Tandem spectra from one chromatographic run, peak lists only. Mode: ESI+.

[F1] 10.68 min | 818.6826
strong (>30%): 184.0727
medium (5-30%): 125.0038 183.2315 184.1098 185.0767 198.8564 241.0393 245.1178 266.9942 309.9157 315.1801 348.9998 374.2166 414.1480 427.1738 439.2507 444.1512 477.0558 538.1891 560.0253 614.8876 628.4877 630.5476 657.2551 700.3184 700.7341 775.0273 780.0881 780.7711 792.9492 793.9963 795.9804 805.7010 814.6748 815.7164 818.6785

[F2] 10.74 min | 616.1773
strong (>30%): 557.1582 616.1767
medium (5-30%): 136.0594 137.0583 147.0767 201.9999 236.8419 261.8578 276.8737 289.9442 292.1350 310.9980 345.7320 353.9226 379.8907 411.1517 450.3477 456.0055 468.8247 470.9793 493.9664 498.1466 512.6064 531.0236 536.7051 543.1393 554.7220 555.1654 555.5838 558.1591 559.1552 573.7979 579.3252 599.1565 614.1736 614.4980

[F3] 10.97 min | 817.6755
strong (>30%): 184.0714
medium (5-30%): 107.0318 114.1001 124.9982 127.9706 157.1494 177.1691 183.9778 185.0753 185.1904 223.0083 285.9372 328.8668 337.2724 356.0690 381.3220 437.8107 440.9900 466.1861 529.0881 557.2113 580.5416 591.9146 604.5703 614.0355 634.5876 664.5223 673.6181 719.8326 726.0754 813.6595 814.6949 815.7018 817.6754
weak (<5%): 616.1702 638.4644

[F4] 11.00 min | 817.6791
strong (>30%): 184.0730
medium (5-30%): 87.9476 96.0002 124.9967 185.0733 224.0605 258.8207 348.0908 355.0757 356.0738 369.3416 398.6962 409.7908 411.3859 413.0164 511.7343 512.8636 531.6426 557.0143 596.9843 634.5527 673.5718 724.8816 750.5536 768.1754 772.8712 778.4406 779.0064 780.5385 802.4437 813.6683 814.6653 815.3451 815.7405 817.6802
weak (<5%): 544.9991

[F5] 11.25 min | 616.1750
strong (>30%): 557.1616 558.1616 616.1776
medium (5-30%): 125.9926 269.1065 271.8429 277.8075 291.0693 303.1537 309.7619 319.1523 367.7234 371.9668 373.9630 392.7881 435.2729 446.1856 456.9698 460.6615 476.0015 477.9768 481.2113 498.1386 518.6509 538.6644 539.9985 541.0060 545.1892 555.1642 557.0563 558.0280 559.1428 559.1788 578.1874 613.2032 614.1949

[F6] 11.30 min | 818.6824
strong (>30%): 184.0724
medium (5-30%): 123.1131 124.9973 137.1352 176.9734 185.0790 189.1419 198.9716 211.1392 253.0584 269.1458 285.0070 307.8094 314.8841 343.1462 367.2587 376.7053 390.7267 398.7638 412.1483 423.2964 427.8360 443.1928 484.8246 545.6956 644.9554 661.0068 720.8146 745.6876 752.8755 766.5676 774.5743 814.6871 815.6881 816.4297 818.6749

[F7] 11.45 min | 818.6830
strong (>30%): 184.0733
medium (5-30%): 133.1009 185.0756 282.2884 304.2692 331.8730 350.2898 355.0632 359.0573 373.0181 417.0336 496.4086 567.2745 595.6444 617.6267 633.5865 695.0315 729.0674 743.5610 752.9298 757.7976 791.4614 814.6299 815.7601 816.6431 816.6965 818.6777
weak (<5%): 239.0898 247.9301 353.3024 472.9316 576.0863 624.1799 723.9505 734.0461 815.6685

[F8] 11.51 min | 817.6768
strong (>30%): 184.0723
medium (5-30%): 104.1071 125.0022 149.0433 185.0748 239.0867 247.2482 257.0328 264.2715 283.1574 302.0437 354.7310 356.0914 403.3815 429.0948 430.9622 476.2487 479.7603 485.3453 575.5901 600.2280 633.5799 648.5342 674.5913 716.1466 722.8116 753.0333 814.6722 815.6286 815.7096 817.6832
weak (<5%): 285.0068 355.0730 387.0064 700.4291 802.3983

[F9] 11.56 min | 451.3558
strong (>30%): 187.0758 199.0754 451.3539
medium (5-30%): 59.8930 96.0917 98.9854 131.0835 132.0845 137.1305 141.0691 144.0525 153.0719 159.0840 167.0876 171.0837 173.0586 181.0602 185.0948 186.9583 208.0884 211.0437 211.1044 213.0880 218.0490 219.1217 225.0865 226.1316 227.1096 228.9458 251.1329 264.1371 331.9670 394.0300 399.0732 410.9382 411.3413

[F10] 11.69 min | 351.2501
strong (>30%): 184.0730 264.2666
medium (5-30%): 116.9587 131.0850 135.1196 142.0032 142.9380 153.1383 157.0646 171.9427 180.1768 186.0731 227.8131 229.1111 230.1421 257.2621 262.2495 263.9464 264.7318 265.0488 265.2754 265.2981 266.9292 294.7365 305.2406 313.3054 315.1836 319.1805 328.8701 329.2885 331.2997 343.2830 349.2523 349.3526 351.2498
weak (<5%): 268.2527

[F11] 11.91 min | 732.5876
strong (>30%): 184.0733 589.5543 591.5648
medium (5-30%): 127.0053 185.0752 185.0956 306.3356 308.2976 310.3112 324.7448 338.1854 339.2830 341.8619 363.2237 400.9575 409.0745 411.6879 411.9179 457.1268 466.3145 492.3596 587.5357 589.4308 589.6335 590.5638 591.6530 592.5703 593.5878 608.4912 620.9802 683.0142 708.1254 712.8517 729.5768 730.5638 731.0380

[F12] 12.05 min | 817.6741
strong (>30%): 184.0727
medium (5-30%): 125.0006 185.0755 555.6211 813.6728 817.6721
weak (<5%): 46.0428 136.0617 142.9665 146.9864 155.0927 164.9207 166.0612 185.1063 186.0785 239.0957 257.1122 299.0555 351.7456 355.0677 357.0746 398.2354 519.7827 540.7882 575.4846 622.0107 639.2173 652.9859 675.6257 754.5497 759.1106 797.9496 801.6319 814.6819 815.5086 815.6938

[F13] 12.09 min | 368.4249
strong (>30%): 368.4243
medium (5-30%): 97.1076 98.1013 109.1003 125.0060 201.1730 204.2096 208.0826 224.1288 233.2276 250.8463 272.0034 273.9970 295.2794 324.3257 325.3398 350.1743 352.3202 355.0642 364.1525 366.1468

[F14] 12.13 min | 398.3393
strong (>30%): 184.0723 264.2724
medium (5-30%): 156.9326 185.0766 199.0751 228.2333 245.0399 247.9925 261.1056 262.2504 268.1127 268.9400 268.9792 269.1389 289.9476 295.1496 307.8788 329.2055 352.9323 354.3674 357.1911 359.9917 366.9951 370.2471 373.3672 377.0135 377.0714 379.3135 380.2394 380.3199 383.3156 387.0022 388.2585 389.2705 392.3388 396.3693

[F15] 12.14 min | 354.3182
strong (>30%): 184.0743 264.2682 313.2913 331.3026
medium (5-30%): 97.0430 98.0521 101.0389 104.0421 124.9996 125.0905 148.0842 173.8980 178.1281 185.0756 215.9026 230.1353 231.1164 231.1587 239.2465 243.2261 251.2695 265.2672 270.2425 283.2508 289.7885 305.9182 311.2364 316.2821 332.3123 338.3463 344.2993 348.8400 349.2299 349.3321 349.3823 354.3217

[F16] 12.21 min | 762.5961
strong (>30%): 184.0715
medium (5-30%): 184.1124 185.0721 195.0040 205.1367 209.1190 217.0461 225.0432 245.1333 265.2599 269.9712 299.0418 310.2727 344.9709 359.0343 360.0271 360.0596 390.3529 418.7928 429.2798 451.3607 504.1248 555.0637 565.4810 572.1087 576.5424 625.5109 642.5891 651.8081 725.5499 759.0067 759.6366 760.3765 760.5993 760.6834 762.5977

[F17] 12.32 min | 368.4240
strong (>30%): 368.4249
medium (5-30%): 112.0769 143.1424 148.1199 163.1513 166.0151 175.1480 177.1107 184.0727 187.1539 190.1709 200.1113 200.1957 202.1637 216.1831 217.1955 222.9220 267.2313 268.9498 283.0233 287.2797 298.8562 314.2913 324.3165 324.3400 351.2794 366.2607
weak (<5%): 119.0837 135.1173 145.1065 147.1225 179.1802 193.1983 234.2243 275.2586 288.1057

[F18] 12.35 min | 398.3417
strong (>30%): 184.0733
medium (5-30%): 124.9949 137.1375 140.0204 151.9819 162.1348 178.1600 183.1051 185.0740 195.0374 207.1317 220.2000 227.1386 230.1082 242.8729 246.2302 250.2516 251.2552 264.2690 266.9293 293.1587 294.1534 299.1658 311.3102 318.9002 326.1722 332.0575 335.7589 338.3793 366.9918 378.8338 379.2479 381.2520 381.3063 381.3470 392.8393

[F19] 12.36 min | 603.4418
strong (>30%): 603.4434
medium (5-30%): 161.1315 179.0000 184.0667 194.9958 211.0957 223.1270 229.0300 230.9322 264.2664 313.2809 315.8334 319.1913 321.3186 405.2841 410.8093 417.2364 424.3151 438.3181 447.3303 451.7791 473.3206 473.8008 490.2493 513.8046 517.1850 538.7796 567.2695 571.1585 582.3765 585.7882 589.4600 594.6548 598.5877 601.4899 601.5338

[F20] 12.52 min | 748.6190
strong (>30%): 184.0730 748.6199
medium (5-30%): 97.1115 124.0167 125.0015 135.1196 141.1327 149.1353 165.1608 166.1663 185.0736 268.2721 304.8378 313.2811 340.2884 380.2122 385.2014 421.2982 452.5058 482.3191 515.3237 541.6021 569.1265 579.5330 587.5307 588.5189 605.5417 606.5408 619.5145 621.9859 649.0197 710.5447 745.6249 746.4031 746.5546 746.5939

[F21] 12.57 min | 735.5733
strong (>30%): 184.0731
medium (5-30%): 98.9853 109.1043 111.1131 124.9980 144.9365 185.0802 195.1733 248.2492 295.1666 309.2941 313.2666 353.3057 365.2722 401.1444 424.3311 434.3067 446.7774 451.2719 499.6508 503.5062 524.0515 551.9769 561.5124 562.2427 578.8610 591.5703 592.5680 592.6584 593.5876 669.8666 692.5854 694.9835 732.5834 733.5845 735.5742

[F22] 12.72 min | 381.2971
strong (>30%): 381.2981
medium (5-30%): 118.8539 133.0847 166.1586 179.1776 196.0993 244.1167 316.1089 353.0854 360.3502 379.2323 379.2943
weak (<5%): 97.0410 152.9047 173.0340 238.8960 254.1566 264.2921 309.2057 335.2964 339.2281 341.1934 341.8032 349.3043 371.4262 379.1085 379.2672

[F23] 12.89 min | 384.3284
strong (>30%): 384.3298
medium (5-30%): 105.0116 113.0851 147.1201 184.0747 189.0050 209.1133 209.9823 212.9220 213.0409 219.0042 236.2396 246.8606 261.9640 265.2754 275.7437 281.2871 317.8147 318.8042 318.9249 324.3258 327.2895 336.1742 344.3252 345.2775 348.2759 349.3340 355.1128 362.8184 370.3542 380.7939 381.3838 382.1451 382.3121 382.3439 382.4299

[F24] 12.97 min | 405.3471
strong (>30%): 184.0731 264.2691
medium (5-30%): 104.1010 107.0832 125.0003 144.9702 163.1438 178.1521 185.0768 186.0748 193.0880 194.9431 195.9297 231.2103 235.0009 237.9998 263.1721 265.2679 265.2983 266.2770 304.1652 317.7512 339.9903 342.2813 363.2519 368.3913 380.3328 384.3298 385.3326 386.2565 386.7328 396.2667 398.3423 399.3314 403.3361 403.3855

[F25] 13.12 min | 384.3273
strong (>30%): 384.3273
medium (5-30%): 104.0562 107.0861 121.1007 125.0947 135.1194 145.0991 152.0380 153.1257 158.0399 184.0719 196.9991 202.9924 205.2047 215.9519 219.1772 221.2214 227.1951 230.7867 238.9724 257.2299 262.0923 270.0002 314.3050 327.1919 339.2349 346.3453 382.3300
weak (<5%): 132.0454 265.9229 295.1730 326.0316 361.8190 369.3324 382.4048 382.4359

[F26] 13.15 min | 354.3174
strong (>30%): 184.0735 331.3016
medium (5-30%): 70.9647 95.0305 97.0487 109.1104 112.0578 125.1302 132.0887 139.0925 143.0946 147.0764 148.8464 167.1848 185.9942 189.1631 191.8740 215.1463 255.2283 261.2336 264.2653 274.8889 286.9929 295.2796 296.2798 313.2900 314.2907 319.3397 331.3766 332.3110 334.2991 335.3394 337.2787 343.2888 349.3047 354.3177

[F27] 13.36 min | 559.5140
strong (>30%): 559.5154
medium (5-30%): 109.1022 135.9711 177.1264 183.2016 209.0124 221.0175 225.0370 254.2513 263.9041 267.1205 285.0499 287.1513 292.1482 311.2991 311.3307 321.3287 338.3382 389.1790 412.2563 448.9771 456.9859 477.1418 488.2785 493.9613 503.1133 513.1190 518.8490 520.2355 523.9009 534.9742 541.4304 542.3513 556.5205 557.3918 557.4440

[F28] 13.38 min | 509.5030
strong (>30%): 127.1531 254.2462 256.2589 271.2711 282.2773 509.5018
medium (5-30%): 150.9957 183.2062 184.2214 203.0832 226.2134 227.2162 237.2211 249.0734 253.2626 255.2491 263.9784 267.1173 284.8553 288.8077 297.1128 299.3079 300.3010 309.3382 310.3174 319.2761 336.8055 341.8578 395.1982 426.3355 447.3024 469.3722 469.8017 475.3156 488.7707 489.8022

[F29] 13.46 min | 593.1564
strong (>30%): 355.0672 356.0691
medium (5-30%): 128.1164 149.0414 151.0712 221.0827 223.0643 225.0480 226.0548 227.0511 239.0945 243.1046 251.2408 281.0506 283.0506 285.0114 286.0050 297.0199 297.0842 299.0602 303.0133 309.3252 310.3045 311.3430 313.2717 327.3380 333.8593 339.2864 344.9837 357.0685 358.0655 371.1009 418.9909 433.2999 489.0542 577.5156

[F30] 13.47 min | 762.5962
strong (>30%): 184.0726 762.5953
medium (5-30%): 51.9265 125.1258 126.1195 155.0850 184.2091 185.0738 203.1764 226.0399 326.2754 339.0589 435.1804 467.3700 619.6061 679.4534 696.4922 732.5366 744.5419 758.6655 760.5776
weak (<5%): 170.0474 177.9208 183.1369 183.9340 215.0705 283.2770 305.2260 314.2766 519.1429 590.4869 604.5342 663.4702 693.6046 744.7028 748.4124

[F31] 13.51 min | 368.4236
strong (>30%): 355.0719 368.4242
medium (5-30%): 266.9980 268.9767 285.0084
weak (<5%): 111.0626 113.0965 144.0904 147.0628 147.8828 149.0467 151.0179 161.9801 177.1634 184.1634 200.1083 219.2109 224.0629 225.0370 233.0511 245.2295 265.0109 271.8357 281.0454 283.0280 299.0621 300.0633 303.0207 311.1763 311.2289 324.3360 339.0372 341.0239 347.0856 356.0712 365.2642

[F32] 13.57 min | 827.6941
strong (>30%): 184.0717 239.0945 299.0622 355.0676 359.0316
medium (5-30%): 114.1464 125.0013 125.1302 147.0635 149.0449 162.0357 167.0521 185.0774 199.0915 207.0278 209.0080 221.0812 225.0411 264.2625 267.0021 281.0499 285.0055 341.0090 344.9760 356.0706 357.0701 358.0512 373.0707 415.0341 418.9915 503.1107 577.1538 583.4168 755.7228 814.2814 827.6894

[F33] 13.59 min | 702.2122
strong (>30%): 184.0725 223.0639 225.0425 285.0089 297.0790 299.0628 355.0694 356.0674 359.0262 371.1016 429.0878 430.0860 445.1180 563.5355
medium (5-30%): 149.0443 161.1513 167.0581 224.0656 226.0452 227.0212 257.2074 281.0475 287.0035 300.0608 301.0631 339.0370 357.0666 360.0237 372.0991 373.0979 431.0833 446.1218 447.1158 520.1485 564.5377 565.5743

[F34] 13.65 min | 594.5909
strong (>30%): 281.0491 299.0633 355.0683
medium (5-30%): 98.0676 107.0850 115.0572 151.0834 167.1899 171.1144 198.0998 221.0764 223.0641 224.0746 225.0433 226.0454 227.0341 267.0011 269.2966 282.1105 283.0320 285.0060 297.0799 299.1237 300.0612 310.3079 311.2883 313.2736 325.0916 339.2889 356.0697 357.0627 371.0978 373.0744 400.9861 418.9912 594.5974

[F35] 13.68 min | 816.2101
strong (>30%): 184.0729 221.0854 281.0513 299.0605 355.0692
medium (5-30%): 147.0644 148.0641 167.0541 185.0760 225.0419 239.0963 240.0919 266.9992 283.0446 285.0110 286.0063 300.0603 301.0591 311.2990 341.0295 344.9664 345.9754 356.0686 359.0268 361.0257 373.0793 409.6931 418.9966 429.0924 430.0880 503.1065 505.1129 506.1064 579.1215 673.6069 813.6805

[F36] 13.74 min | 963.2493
strong (>30%): 239.0947 241.0911 285.0081 299.0610 300.0616 355.0696 359.0252 429.0884 503.1059 504.1050 505.1022
medium (5-30%): 109.0440 149.0420 150.0476 166.1122 167.0512 221.0917 225.0412 240.0915 266.9987 281.0483 295.1053 299.1135 301.0566 341.0159 356.0733 361.0257 369.1279 387.1384 415.0318 417.0302 429.0361 445.1186 447.3357 615.0633 623.0536

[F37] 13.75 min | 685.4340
strong (>30%): 685.4340
medium (5-30%): 496.2633 644.5827 665.4500
weak (<5%): 90.1042 123.1215 137.0021 173.0049 189.0702 242.2717 264.2722 281.0099 294.3197 311.3024 312.3133 348.1454 357.1453 440.2016 457.1981 497.2687 498.2735 510.3306 553.3406 556.4076 619.7263 624.9183 626.5940 643.5948 661.0148 663.6413 666.4896 670.2154 674.8601 682.5728 683.3251 683.4700

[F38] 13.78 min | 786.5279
strong (>30%): 124.0867 184.0740 495.2648 551.3251 663.4479 664.4529
medium (5-30%): 56.9185 123.0885 125.0694 125.0875 126.0645 128.1457 146.9800 167.0589 179.1214 184.1202 211.2100 217.1776 284.0471 341.3029 364.0266 369.2641 439.2064 440.1886 496.2684 506.4850 552.3260 553.3325 579.5251 604.6762 607.0640 608.3906 621.4943 739.6775 784.5641 786.5272

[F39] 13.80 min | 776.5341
strong (>30%): 495.2648 551.3268 663.4527
medium (5-30%): 113.0511 114.0903 115.0914 153.1602 184.0698 307.1093 363.1733 383.1408 439.2029 440.2066 492.1074 496.2705 497.2563 552.3359 607.3979 608.3913 664.4510 664.5235 665.4581 774.6330 776.5372
weak (<5%): 118.0877 292.2296 365.1236 424.0358 447.7858 456.5398 494.3766 566.4827 603.0644 609.3950 655.4612 660.0598

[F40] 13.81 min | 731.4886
strong (>30%): 184.0716 589.5518 647.4267 686.4327 687.4396
medium (5-30%): 147.1136 169.1052 186.1515 267.9984 306.2760 308.3040 323.3071 328.0879 404.2195 410.2003 453.3513 488.1291 495.2560 499.2682 590.5598 591.5664 592.3582 592.5642 592.6485 593.5723 650.3037 663.4575 664.3166 668.4671 685.4380 688.4551 691.9076 692.4089 693.5527 704.3527 731.4820

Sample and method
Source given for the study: mixed oral bacterial isolates
MS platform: maXis
Medium: SHI medium with sucrose
Material: biofilm extract
Title: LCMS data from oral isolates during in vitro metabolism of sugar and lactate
